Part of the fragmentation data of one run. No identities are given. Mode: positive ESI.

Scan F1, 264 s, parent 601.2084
80.0522 (21), 87.0425 (20), 89.0578 (83), 102.0658 (33), 124.0785 (41), 133.0831 (100), 144.0742 (13), 146.0906 (36), 155.0973 (20), 166.0878 (17), 168.1031 (17), 177.1092 (65), 199.1212 (19), 221.1343 (27)

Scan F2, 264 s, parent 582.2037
80.0532 (33), 87.0415 (17), 89.0577 (94), 102.0656 (38), 124.0777 (53), 133.0833 (100), 144.0736 (17), 146.0910 (39), 155.0965 (25), 168.1052 (13), 177.1088 (75), 188.1002 (12), 199.1203 (18), 221.1344 (25)

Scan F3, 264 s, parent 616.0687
80.0528 (23), 89.0579 (82), 102.0654 (32), 124.0783 (32), 133.0831 (100), 144.0729 (22), 146.0906 (29), 155.0967 (18), 166.0868 (25), 168.1062 (15), 177.1093 (69), 188.0991 (24), 199.1226 (19), 221.1334 (28)

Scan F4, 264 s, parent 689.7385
80.0529 (20), 87.0418 (18), 89.0573 (71), 102.0656 (21), 124.0791 (43), 133.0835 (100), 146.0902 (35), 155.0946 (22), 168.1041 (16), 177.1091 (63), 188.1006 (14), 199.1215 (26), 210.1128 (16), 221.1338 (41)

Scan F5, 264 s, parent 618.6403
80.0535 (17), 87.0425 (15), 89.0579 (100), 102.0658 (36), 124.0781 (43), 133.0832 (95), 146.0913 (39), 155.0961 (24), 166.0882 (19), 168.1038 (20), 177.1080 (71), 188.1002 (16), 199.1220 (28), 221.1340 (23)

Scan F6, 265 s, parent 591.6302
80.0535 (22), 87.0423 (19), 89.0575 (82), 102.0657 (39), 124.0793 (42), 133.0829 (100), 146.0917 (34), 155.0964 (20), 166.0892 (11), 168.1031 (22), 177.1091 (53), 199.1214 (19), 221.1339 (23), 343.1627 (21)

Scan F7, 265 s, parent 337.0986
112.0371 (5), 121.0655 (4), 161.1051 (5), 188.9674 (5), 209.0018 (6), 256.0342 (5), 277.1949 (5), 298.0632 (5), 302.1109 (6), 315.1321 (6), 315.9353 (5), 318.1557 (4), 335.0294 (7), 337.0975 (100)

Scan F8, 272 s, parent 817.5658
199.1450 (3), 213.1613 (6), 245.1485 (3), 247.1647 (3), 337.2454 (5), 355.2567 (100), 356.2591 (28), 357.2617 (4), 373.2663 (56), 374.2706 (16), 391.2791 (5), 799.5589 (7), 800.5607 (3), 817.5654 (22)

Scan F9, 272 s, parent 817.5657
213.1603 (5), 227.1759 (3), 245.1525 (3), 337.2437 (4), 355.2564 (100), 356.2599 (27), 357.2646 (5), 373.2661 (55), 374.2699 (16), 375.2750 (3), 391.2775 (4), 799.5530 (5), 800.5526 (3), 817.5624 (15)

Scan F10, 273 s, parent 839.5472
355.2541 (7), 356.2607 (8), 373.2673 (3), 374.2689 (4), 426.3109 (3), 427.3132 (3), 431.2686 (100), 432.2693 (23), 433.2764 (6), 449.2784 (6), 465.2479 (3), 632.8978 (3), 819.5760 (3), 839.5484 (21)

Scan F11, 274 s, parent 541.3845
117.0893 (100), 123.0756 (10), 133.0810 (12), 175.1299 (28), 233.1673 (14), 235.8010 (12), 271.2100 (14), 291.2179 (10), 365.1130 (12), 418.0328 (13), 423.0633 (11), 441.3268 (45), 465.2517 (15), 507.2778 (12)

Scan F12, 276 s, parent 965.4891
229.1904 (3), 299.0683 (3), 331.0966 (9), 415.0776 (3), 415.1114 (4), 427.1205 (3), 445.1264 (9), 446.1224 (4), 507.1243 (29), 508.1277 (9), 525.1325 (5), 962.4854 (6), 962.9922 (4), 965.4880 (100)

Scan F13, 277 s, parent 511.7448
219.0117 (7), 237.0200 (5), 261.0182 (5), 279.0331 (17), 280.0550 (5), 425.0908 (12), 481.0745 (14), 491.2336 (14), 491.7436 (6), 500.2361 (100), 500.7387 (69), 501.2437 (17), 501.7476 (7), 511.7485 (12)

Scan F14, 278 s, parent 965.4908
299.0667 (7), 331.0952 (13), 332.0961 (6), 415.1114 (3), 427.1092 (4), 445.1226 (11), 489.1169 (4), 507.1204 (21), 508.1184 (5), 525.1375 (7), 962.4730 (6), 962.9899 (11), 963.4918 (3), 965.4868 (100)

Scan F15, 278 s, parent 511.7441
163.1454 (5), 219.0144 (6), 229.1910 (7), 279.0324 (6), 425.0877 (8), 481.0784 (21), 482.0901 (6), 491.2311 (7), 491.7317 (8), 500.2362 (100), 500.7382 (49), 501.2402 (19), 502.2491 (9), 511.7458 (10)

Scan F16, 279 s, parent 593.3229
89.0577 (4), 124.0735 (8), 164.0679 (5), 180.0987 (75), 181.1007 (6), 303.1658 (100), 304.1704 (18), 343.1600 (17), 344.1678 (10), 345.1682 (3), 468.2430 (17), 469.2510 (4), 591.2966 (5), 593.3218 (22)

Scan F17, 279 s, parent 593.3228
124.0731 (6), 164.0678 (6), 180.0991 (77), 181.1034 (8), 303.1656 (100), 304.1679 (20), 305.1727 (3), 343.1604 (15), 344.1682 (10), 468.2409 (19), 469.2443 (5), 591.3069 (3), 593.3230 (28)

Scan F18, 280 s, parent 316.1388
121.0803 (9), 123.1102 (8), 124.0746 (20), 134.0995 (10), 149.0580 (46), 156.1374 (9), 180.0984 (100), 181.1041 (17), 210.0275 (8), 222.0397 (21), 240.0498 (16), 258.0643 (22), 263.0683 (9), 303.1616 (21)

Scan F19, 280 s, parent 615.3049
89.0560 (8), 136.0710 (7), 180.0998 (11), 188.0667 (9), 190.0799 (8), 202.0803 (26), 313.1492 (52), 314.1581 (10), 325.1464 (34), 326.1514 (13), 348.1277 (6), 395.2286 (6), 613.3143 (7), 615.3051 (100)

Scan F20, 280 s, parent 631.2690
87.0434 (20), 102.0716 (14), 124.0731 (13), 146.0927 (22), 177.0534 (14), 180.0991 (37), 303.1658 (17), 336.0329 (13), 347.1254 (56), 365.1310 (55), 377.1293 (25), 401.1409 (14), 453.1870 (15), 631.2676 (100)

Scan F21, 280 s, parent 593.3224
124.0739 (6), 180.0990 (61), 181.1018 (7), 303.1650 (100), 304.1678 (17), 305.1712 (2), 343.1590 (13), 344.1655 (8), 468.2408 (16), 469.2462 (4), 591.3053 (3), 593.3236 (22)

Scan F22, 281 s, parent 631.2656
80.0528 (13), 89.0580 (20), 140.0646 (55), 222.0348 (18), 241.0559 (13), 264.9356 (12), 329.1128 (18), 347.1253 (31), 348.1264 (14), 365.1329 (36), 401.1389 (26), 402.1348 (16), 566.2188 (15), 631.2671 (100)

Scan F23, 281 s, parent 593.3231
124.0741 (6), 164.0679 (4), 180.0991 (65), 181.1019 (8), 182.1048 (2), 303.1648 (100), 304.1678 (28), 305.1673 (4), 343.1581 (13), 344.1648 (7), 468.2419 (18), 469.2436 (7), 591.3135 (4), 593.3227 (25)

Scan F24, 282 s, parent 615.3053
202.0815 (100), 251.8149 (16), 281.1565 (18), 313.1493 (83), 314.1510 (32), 325.1449 (82), 326.1490 (25), 375.2007 (16), 413.2261 (25), 423.2260 (18), 511.1883 (36), 546.4929 (16), 594.2556 (18), 613.3170 (22)

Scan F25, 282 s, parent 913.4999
141.0163 (14), 149.1298 (13), 177.0396 (10), 247.2024 (15), 279.1006 (21), 405.3462 (16), 423.3527 (64), 424.3606 (24), 441.3629 (100), 442.3688 (21), 599.3802 (20), 617.3919 (17), 635.3984 (23), 737.4634 (10)

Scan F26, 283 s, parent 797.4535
135.1132 (13), 141.0159 (57), 159.0250 (14), 163.0584 (23), 217.1895 (16), 405.3409 (15), 423.3569 (80), 424.3579 (28), 441.3665 (96), 442.3676 (38), 599.3833 (29), 600.3943 (14), 635.4014 (16), 797.4545 (100)

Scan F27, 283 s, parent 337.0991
124.0759 (4), 134.0910 (3), 158.0198 (3), 180.0985 (6), 194.0284 (3), 214.0757 (6), 258.0588 (3), 259.1193 (3), 268.0645 (3), 303.1557 (3), 316.1314 (3), 317.2646 (3), 335.2022 (4), 337.0990 (100)

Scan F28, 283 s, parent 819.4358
137.0199 (3), 161.1268 (3), 245.0530 (3), 269.0620 (6), 281.0626 (3), 299.0697 (9), 343.0547 (7), 361.0690 (23), 362.0740 (7), 379.0774 (4), 380.0860 (3), 427.2087 (3), 481.3678 (3), 819.4356 (100)

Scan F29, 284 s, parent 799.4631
141.0154 (52), 159.0278 (32), 163.0567 (43), 187.1461 (19), 203.1790 (33), 217.1915 (25), 423.3543 (100), 424.3589 (31), 441.3657 (98), 442.3714 (57), 599.3882 (31), 617.3987 (18), 635.4144 (24), 797.4559 (89)

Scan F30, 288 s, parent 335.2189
75.0259 (75), 111.0584 (60), 117.9957 (60), 135.1215 (65), 240.0490 (65), 243.1205 (65), 251.1177 (100), 259.0615 (65), 266.1166 (67), 295.1864 (67), 310.0122 (62), 323.1168 (72), 326.0349 (62), 333.1962 (77)

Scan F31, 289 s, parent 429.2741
139.0744 (8), 176.1459 (10), 180.0114 (9), 199.1469 (8), 213.1514 (9), 218.9274 (9), 256.1400 (12), 303.2504 (9), 362.9985 (9), 387.2330 (16), 413.2965 (17), 427.2957 (10), 427.7180 (9), 429.2780 (100)

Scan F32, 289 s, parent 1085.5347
145.0461 (46), 177.1658 (18), 203.1797 (18), 321.0745 (15), 405.3431 (36), 423.3580 (100), 424.3548 (26), 567.3945 (52), 568.3898 (27), 743.4156 (21), 761.4607 (31), 762.4308 (16), 923.5060 (15), 1085.5250 (42)

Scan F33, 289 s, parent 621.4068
243.9367 (16), 245.9334 (14), 247.9294 (17), 274.9308 (15), 287.9399 (17), 331.9463 (20), 393.9644 (26), 411.9747 (15), 413.9721 (21), 475.9850 (24), 477.9861 (25), 539.9947 (47), 558.0123 (28), 621.4049 (100)

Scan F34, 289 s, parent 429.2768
107.0416 (6), 131.0630 (6), 135.1135 (7), 173.1271 (6), 181.0842 (6), 184.0261 (7), 214.0155 (6), 311.0997 (6), 364.1193 (6), 390.1326 (9), 408.0128 (7), 413.2952 (22), 414.2987 (9), 429.2753 (100)

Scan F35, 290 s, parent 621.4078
245.9329 (10), 268.9203 (4), 287.9430 (7), 288.9280 (5), 331.9511 (10), 351.9525 (4), 393.9710 (8), 413.9818 (6), 415.9650 (5), 475.9852 (8), 477.9790 (7), 540.0001 (9), 558.0068 (8), 621.4090 (100)

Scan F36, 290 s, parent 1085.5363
127.0383 (13), 141.0162 (21), 145.0490 (77), 163.0600 (27), 203.1749 (20), 217.1897 (30), 405.3461 (18), 423.3547 (100), 424.3627 (49), 567.3970 (35), 568.4012 (16), 599.3776 (12), 743.4214 (22), 1085.5464 (35)

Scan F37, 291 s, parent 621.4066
243.9426 (3), 244.9234 (3), 245.9312 (4), 247.9285 (5), 287.9427 (5), 289.9382 (5), 331.9480 (4), 393.9644 (7), 475.9834 (4), 477.9837 (6), 539.9965 (17), 541.0010 (4), 558.0089 (7), 621.4085 (100)

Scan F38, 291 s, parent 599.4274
102.9134 (14), 117.0871 (100), 175.0836 (11), 175.1315 (52), 201.0368 (11), 233.1701 (46), 291.2046 (22), 313.1936 (12), 341.2967 (12), 367.0950 (11), 488.3884 (11), 568.2889 (13), 597.2181 (12), 599.4249 (28)

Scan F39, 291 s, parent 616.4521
89.0093 (35), 102.0663 (56), 177.1128 (42), 283.0098 (35), 309.9474 (34), 393.9618 (84), 428.1855 (34), 455.0903 (34), 511.2037 (46), 539.9926 (63), 558.0076 (41), 571.2822 (39), 599.4259 (34), 616.4515 (100)

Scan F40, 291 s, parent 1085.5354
91.0379 (11), 127.0350 (16), 141.0169 (12), 145.0491 (30), 163.0557 (16), 201.1574 (17), 295.2444 (15), 297.2518 (17), 406.3545 (11), 423.3539 (100), 424.3611 (30), 582.3688 (11), 743.4182 (14), 1085.5469 (14)

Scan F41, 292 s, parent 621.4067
186.9599 (3), 247.9253 (3), 267.9376 (4), 287.9428 (3), 289.9372 (5), 331.9505 (4), 351.9478 (3), 413.9725 (3), 455.9700 (3), 475.9822 (3), 477.9745 (4), 539.9962 (11), 558.0078 (5), 621.4080 (100)

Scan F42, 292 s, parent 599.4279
117.0876 (100), 118.0913 (10), 124.0789 (10), 146.0879 (11), 163.9986 (13), 175.1299 (60), 180.0950 (11), 233.1465 (17), 341.2997 (16), 410.0138 (13), 437.1700 (12), 471.2787 (13), 555.2604 (11), 599.4304 (10)

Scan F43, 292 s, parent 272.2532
101.0588 (7), 146.0522 (7), 161.0351 (8), 162.9909 (8), 190.9861 (8), 229.1634 (10), 233.0807 (12), 245.9424 (8), 250.0591 (12), 254.2460 (37), 256.2648 (7), 258.9320 (8), 265.1421 (9), 272.2565 (100)

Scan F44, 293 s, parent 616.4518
89.0584 (55), 213.9745 (54), 219.0367 (51), 246.9226 (54), 249.0746 (47), 254.9216 (76), 289.1450 (45), 289.9357 (53), 291.0159 (46), 402.3517 (51), 477.5107 (54), 597.0093 (53), 601.9421 (64), 616.4474 (100)

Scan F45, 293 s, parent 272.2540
79.0579 (6), 95.0328 (8), 104.0684 (14), 123.1137 (8), 139.9930 (9), 157.0098 (8), 192.9051 (9), 210.9419 (8), 239.0494 (7), 253.0225 (6), 254.2418 (27), 255.2539 (8), 260.0077 (7), 272.2549 (100)

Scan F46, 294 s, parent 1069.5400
145.0477 (25), 147.0618 (14), 217.1922 (19), 405.3469 (36), 423.3558 (100), 424.3598 (28), 567.3977 (60), 568.3980 (16), 585.4048 (12), 599.3884 (14), 743.4223 (12), 761.4429 (17), 923.4848 (11), 1069.5421 (26)

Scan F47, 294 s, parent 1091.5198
101.0251 (7), 119.0085 (7), 181.0022 (6), 212.1018 (6), 231.1767 (5), 377.0424 (8), 440.9443 (7), 445.1204 (18), 446.1232 (8), 507.1230 (32), 508.1364 (7), 638.7874 (6), 882.4152 (7), 1091.5181 (100)

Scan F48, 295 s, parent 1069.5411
127.0366 (13), 145.0470 (38), 147.0621 (16), 405.3465 (26), 423.3555 (100), 424.3604 (34), 567.3963 (47), 568.3959 (19), 585.4088 (13), 599.3878 (16), 761.4373 (23), 762.4323 (13), 923.4862 (16), 1069.5385 (26)

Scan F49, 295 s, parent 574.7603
89.0599 (13), 127.0342 (15), 173.1273 (9), 177.0102 (8), 203.1789 (11), 237.0250 (12), 279.0349 (29), 335.0143 (9), 336.0246 (8), 407.0861 (14), 481.0812 (40), 563.2595 (100), 563.7514 (61), 564.2622 (24)

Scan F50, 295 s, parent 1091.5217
181.0109 (6), 257.2546 (6), 331.0945 (11), 332.0437 (6), 361.0686 (9), 391.1158 (7), 423.3531 (5), 445.1304 (10), 507.1290 (36), 508.1327 (19), 509.1271 (7), 569.3508 (6), 1089.0370 (6), 1091.5179 (100)

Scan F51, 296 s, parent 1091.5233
129.0516 (8), 224.1491 (6), 331.0966 (12), 379.0793 (6), 415.1165 (8), 445.1222 (15), 493.1666 (6), 507.1268 (24), 624.1910 (7), 830.0161 (6), 1029.5972 (6), 1088.0704 (6), 1089.0876 (6), 1091.5297 (100)

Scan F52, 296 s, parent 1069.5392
141.0144 (14), 145.0476 (33), 203.1777 (20), 405.3477 (26), 423.3560 (100), 424.3621 (39), 567.3925 (48), 568.3995 (17), 585.4007 (25), 586.4106 (14), 743.4183 (25), 761.4293 (24), 908.4882 (13), 923.4926 (34)

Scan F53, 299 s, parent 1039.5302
85.0254 (12), 145.0487 (22), 147.0635 (17), 217.1919 (15), 229.1926 (20), 423.3568 (100), 424.3531 (22), 567.3989 (60), 568.3975 (21), 585.4063 (26), 731.4477 (20), 743.4231 (16), 744.4279 (14), 761.4313 (12)

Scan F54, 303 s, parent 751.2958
117.0844 (8), 121.1315 (7), 239.0705 (7), 265.9712 (8), 363.7531 (7), 437.1882 (100), 438.1897 (43), 481.6541 (9), 651.8367 (9), 664.5214 (8), 668.6899 (8), 698.2873 (10), 726.0492 (7), 743.0943 (10)

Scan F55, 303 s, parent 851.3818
207.0192 (11), 247.0786 (13), 249.0059 (9), 254.1474 (13), 380.6897 (12), 389.2185 (11), 405.1794 (9), 437.1830 (100), 438.1880 (25), 565.0609 (9), 641.1398 (11), 715.6597 (9), 748.6455 (11), 848.4511 (9)

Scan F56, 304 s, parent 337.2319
123.0539 (33), 197.9792 (24), 198.9413 (25), 200.8518 (24), 204.1839 (27), 222.0730 (24), 226.1380 (25), 245.2239 (25), 311.7054 (25), 312.9008 (25), 313.2073 (25), 317.1861 (42), 335.2426 (31), 337.2328 (100)

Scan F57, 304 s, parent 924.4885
145.0493 (44), 146.0524 (16), 163.0562 (19), 187.1458 (16), 201.1611 (22), 205.1953 (16), 405.3478 (54), 406.3519 (29), 423.3540 (100), 424.3646 (46), 567.4035 (29), 568.3929 (36), 725.4088 (21), 921.9892 (30)

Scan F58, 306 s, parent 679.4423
235.7881 (9), 308.0989 (7), 337.0796 (7), 365.1226 (8), 390.0695 (11), 398.8800 (11), 446.7425 (7), 481.2226 (10), 518.9937 (7), 539.5001 (10), 544.9475 (9), 613.5719 (9), 657.8657 (9), 679.4479 (100)

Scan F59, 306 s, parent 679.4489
159.0826 (4), 199.1275 (11), 294.8191 (4), 303.1766 (5), 462.8505 (4), 489.0761 (4), 501.7084 (4), 534.1658 (4), 536.5162 (4), 543.7462 (4), 604.0679 (4), 639.2727 (4), 677.7405 (6), 679.4512 (100)

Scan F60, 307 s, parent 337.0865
99.9854 (58), 119.0822 (88), 195.0127 (65), 209.1001 (70), 240.0074 (100), 277.0056 (90), 297.0190 (58), 297.1464 (80), 310.9002 (55), 329.1466 (62), 331.2150 (82), 332.2129 (70), 335.2094 (77), 335.2530 (60)

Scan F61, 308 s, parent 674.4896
99.0779 (37), 117.0804 (37), 120.0644 (31), 184.0866 (41), 210.1162 (32), 265.1562 (37), 349.2685 (59), 364.0154 (44), 476.2701 (52), 479.4918 (34), 581.9488 (37), 622.6007 (34), 635.0004 (49), 674.4991 (100)

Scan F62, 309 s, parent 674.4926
117.0923 (16), 175.1330 (16), 177.1072 (20), 192.8743 (23), 224.1436 (18), 301.8349 (20), 350.9255 (16), 503.5839 (17), 513.2171 (16), 592.1573 (17), 595.0069 (16), 611.3026 (19), 630.9296 (17), 674.4893 (100)

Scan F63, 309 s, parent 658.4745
99.0760 (9), 117.0882 (100), 175.1309 (47), 221.1188 (9), 223.1084 (12), 233.1736 (22), 234.1719 (11), 273.1604 (13), 322.3126 (15), 367.2726 (19), 393.9202 (10), 436.9695 (14), 598.3093 (10), 621.0213 (14)

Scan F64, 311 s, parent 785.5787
149.1305 (3), 161.1305 (2), 175.1467 (2), 195.1349 (3), 201.1611 (2), 215.1770 (3), 275.1961 (4), 339.2638 (3), 357.2732 (100), 358.2763 (27), 359.2785 (3), 375.2839 (15), 376.2871 (4), 785.5796 (3)

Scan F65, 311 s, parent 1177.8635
175.1455 (2), 195.1344 (2), 339.2615 (3), 357.2732 (100), 358.2762 (27), 359.2781 (4), 375.2824 (13), 376.2851 (3), 785.5781 (34), 786.5823 (20), 787.5835 (5)

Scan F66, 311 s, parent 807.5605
357.2743 (33), 358.2760 (9), 413.2308 (5), 415.2752 (100), 416.2780 (28), 417.2817 (6), 431.2416 (9), 433.2863 (24), 434.2835 (6), 449.2519 (17), 450.2537 (6), 788.5032 (2), 805.5167 (5), 807.5702 (5)

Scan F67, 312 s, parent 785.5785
161.1293 (3), 175.1465 (3), 189.1618 (2), 195.1344 (3), 201.1607 (3), 215.1765 (3), 275.1954 (3), 339.2601 (3), 357.2733 (100), 358.2765 (27), 359.2774 (3), 375.2834 (18), 376.2870 (5), 785.5778 (3)

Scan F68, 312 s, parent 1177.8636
175.1444 (4), 201.1587 (3), 298.2566 (2), 339.2651 (3), 340.2635 (2), 357.1895 (3), 357.2727 (100), 358.2740 (17), 359.2772 (2), 375.2791 (14), 376.2875 (4), 785.5776 (35), 786.5785 (19), 787.5735 (5)

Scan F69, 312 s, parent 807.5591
357.2715 (21), 358.2757 (4), 359.2628 (4), 361.8665 (4), 415.2772 (100), 416.2774 (38), 417.2794 (5), 418.2742 (3), 433.2855 (35), 434.2889 (3), 449.2191 (3), 449.2506 (11), 499.7063 (3), 807.5555 (5)

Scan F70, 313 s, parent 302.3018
88.0192 (7), 88.0374 (9), 102.0920 (5), 201.0337 (6), 225.1221 (12), 254.9271 (5), 267.1830 (7), 268.3217 (5), 273.1276 (5), 279.2076 (5), 280.0260 (8), 283.1666 (5), 284.2840 (7), 302.3037 (100)

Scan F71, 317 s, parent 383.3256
127.1086 (18), 135.1139 (22), 145.1003 (7), 147.1149 (9), 175.1390 (8), 229.1906 (11), 231.2133 (9), 317.0605 (6), 338.0117 (6), 365.3128 (22), 366.3213 (11), 367.2894 (9), 367.3077 (9), 383.3244 (100)

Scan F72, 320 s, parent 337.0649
117.0669 (88), 140.9229 (82), 155.1405 (56), 179.0039 (97), 184.0312 (100), 207.0027 (62), 265.1362 (82), 266.8197 (59), 268.9497 (76), 288.8774 (82), 291.2334 (82), 294.7690 (94), 296.9384 (97), 312.1447 (74)

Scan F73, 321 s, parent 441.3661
107.0822 (18), 161.1351 (23), 163.1050 (15), 163.1464 (38), 175.1445 (17), 189.1560 (17), 204.1855 (15), 215.1758 (36), 219.1741 (23), 299.2582 (53), 373.2317 (18), 423.3588 (51), 424.3635 (26), 441.3664 (100)

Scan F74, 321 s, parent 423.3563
95.0838 (9), 107.0846 (8), 119.0791 (13), 123.1166 (7), 161.1291 (9), 189.1616 (7), 201.1553 (9), 203.1801 (10), 205.1560 (8), 215.1834 (10), 285.2408 (13), 306.1588 (6), 313.2404 (8), 423.3550 (100)

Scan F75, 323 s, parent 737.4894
88.0365 (2), 119.0844 (2), 155.0713 (2), 162.1702 (2), 240.0070 (2), 421.2179 (2), 442.4322 (2), 507.0788 (2), 537.2218 (2), 708.8491 (2), 712.0544 (2), 733.0333 (2), 735.0069 (2), 737.4916 (100)

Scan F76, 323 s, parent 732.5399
117.0900 (100), 120.0797 (53), 176.9539 (61), 297.0188 (48), 361.9185 (52), 368.9350 (55), 378.9059 (66), 380.0267 (52), 525.9902 (66), 527.1532 (73), 682.1556 (58), 712.0385 (52), 713.9500 (53), 715.5168 (74)

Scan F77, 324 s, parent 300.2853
82.9461 (14), 85.0592 (7), 93.0693 (9), 95.0814 (7), 125.1257 (8), 157.0158 (8), 187.1102 (7), 192.0000 (8), 257.0612 (9), 264.2583 (9), 265.2490 (7), 282.2727 (100), 283.2730 (8), 284.1743 (7)

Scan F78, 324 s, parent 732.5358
87.0797 (22), 117.0886 (61), 131.0713 (25), 175.1293 (27), 256.7129 (17), 283.2750 (24), 296.9061 (18), 410.8554 (21), 524.3666 (20), 619.3597 (27), 626.6100 (19), 657.4541 (22), 667.0032 (18), 732.5333 (100)

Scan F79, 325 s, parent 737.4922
80.9488 (1), 124.0525 (1), 143.0468 (2), 177.1067 (1), 183.0067 (1), 224.9911 (1), 227.1054 (1), 247.2925 (1), 554.5408 (1), 635.4128 (1), 734.6909 (1), 734.7574 (1), 735.8981 (1), 737.4899 (100)

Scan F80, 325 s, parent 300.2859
83.0481 (5), 95.0919 (6), 97.0991 (6), 109.0978 (5), 123.1126 (5), 201.1224 (5), 211.2173 (5), 252.2686 (9), 257.9655 (5), 264.2568 (6), 282.2748 (100), 283.2755 (18), 284.2906 (11), 288.8677 (5)

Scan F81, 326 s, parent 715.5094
99.0792 (11), 115.0742 (9), 117.0894 (100), 118.0940 (8), 175.1297 (74), 233.1700 (52), 291.2097 (21), 349.2579 (16), 401.9632 (8), 407.2915 (7), 465.3377 (10), 493.8705 (8), 590.0826 (9), 715.5140 (30)

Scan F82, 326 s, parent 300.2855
83.0840 (5), 84.0823 (6), 97.0985 (7), 98.0926 (5), 212.0056 (5), 237.1575 (5), 247.2374 (4), 253.2687 (7), 266.8969 (6), 282.2438 (5), 282.2767 (100), 283.2788 (22), 291.7822 (5), 300.2839 (8)

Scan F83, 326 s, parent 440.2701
81.0677 (6), 83.0260 (7), 95.0758 (8), 142.0245 (6), 145.0222 (6), 201.0264 (7), 216.0652 (9), 233.1929 (7), 239.1415 (6), 299.2534 (100), 300.2557 (17), 356.2150 (8), 402.1463 (11), 424.0334 (6)

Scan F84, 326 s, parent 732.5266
96.0548 (74), 101.0888 (71), 115.0761 (67), 117.0906 (95), 201.0643 (67), 235.0170 (74), 266.9816 (62), 285.0571 (69), 578.4236 (88), 649.3488 (74), 657.7009 (100), 660.2839 (69), 690.0507 (67), 694.6743 (76)

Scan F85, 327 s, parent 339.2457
126.0667 (6), 130.9821 (5), 261.1122 (5), 262.8607 (5), 266.9753 (6), 271.9503 (5), 297.0991 (6), 297.9598 (7), 319.9113 (5), 327.9633 (5), 336.8854 (8), 337.0999 (100), 337.2392 (5), 339.2422 (20)

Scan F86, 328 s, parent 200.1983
84.9579 (17), 102.0905 (12), 114.9720 (14), 115.9759 (8), 116.9348 (7), 153.9458 (7), 167.1024 (8), 172.0928 (7), 185.9943 (7), 186.0904 (9), 188.0742 (10), 193.9418 (9), 197.9904 (8), 200.1980 (100)

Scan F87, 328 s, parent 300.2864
83.0889 (7), 123.0860 (10), 134.9906 (6), 136.0597 (6), 137.1273 (8), 212.0576 (8), 245.2215 (6), 246.9526 (7), 252.2321 (7), 252.2628 (9), 276.1730 (7), 277.1367 (6), 282.2745 (100), 283.2772 (19)

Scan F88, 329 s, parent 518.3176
104.1053 (39), 184.0715 (46), 185.0729 (8), 272.1149 (8), 350.0025 (8), 357.1329 (8), 443.4417 (8), 476.5100 (9), 478.4594 (8), 483.1282 (9), 487.0382 (7), 501.7523 (9), 516.3088 (8), 518.3165 (100)

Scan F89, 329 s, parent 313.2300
89.0423 (4), 111.0958 (4), 149.0579 (27), 168.1090 (4), 187.1214 (5), 213.8269 (4), 218.0260 (6), 251.9151 (7), 275.0147 (4), 275.1769 (4), 279.1650 (5), 285.1705 (4), 296.0840 (4), 313.2312 (100)

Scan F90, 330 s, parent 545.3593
89.0586 (11), 141.0115 (10), 184.9941 (12), 204.1129 (9), 249.1232 (13), 278.7798 (14), 279.1767 (9), 400.9320 (11), 424.1938 (10), 447.6688 (11), 452.9708 (9), 480.5005 (9), 513.9888 (11), 545.3585 (100)

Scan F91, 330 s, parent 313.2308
97.1045 (4), 105.0319 (6), 116.0551 (5), 139.0662 (4), 149.0534 (18), 211.1389 (5), 266.9095 (6), 273.8195 (4), 277.2402 (6), 284.0228 (6), 293.2060 (5), 295.2283 (5), 311.1431 (6), 313.2301 (100)

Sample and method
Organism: Homo sapiens
Acquired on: impact
Preparation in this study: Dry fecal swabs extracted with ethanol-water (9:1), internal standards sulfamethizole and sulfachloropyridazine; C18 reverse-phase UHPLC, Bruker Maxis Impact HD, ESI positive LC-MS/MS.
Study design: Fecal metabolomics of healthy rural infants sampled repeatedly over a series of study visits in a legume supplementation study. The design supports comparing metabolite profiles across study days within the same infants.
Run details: material: feces; clinical group: healthy; time: day 18; method: C18 reverse phase, ESI positive, Maxis Impact HD; extract: ethanol-water (9:1)
Project: Malawi Legume Study
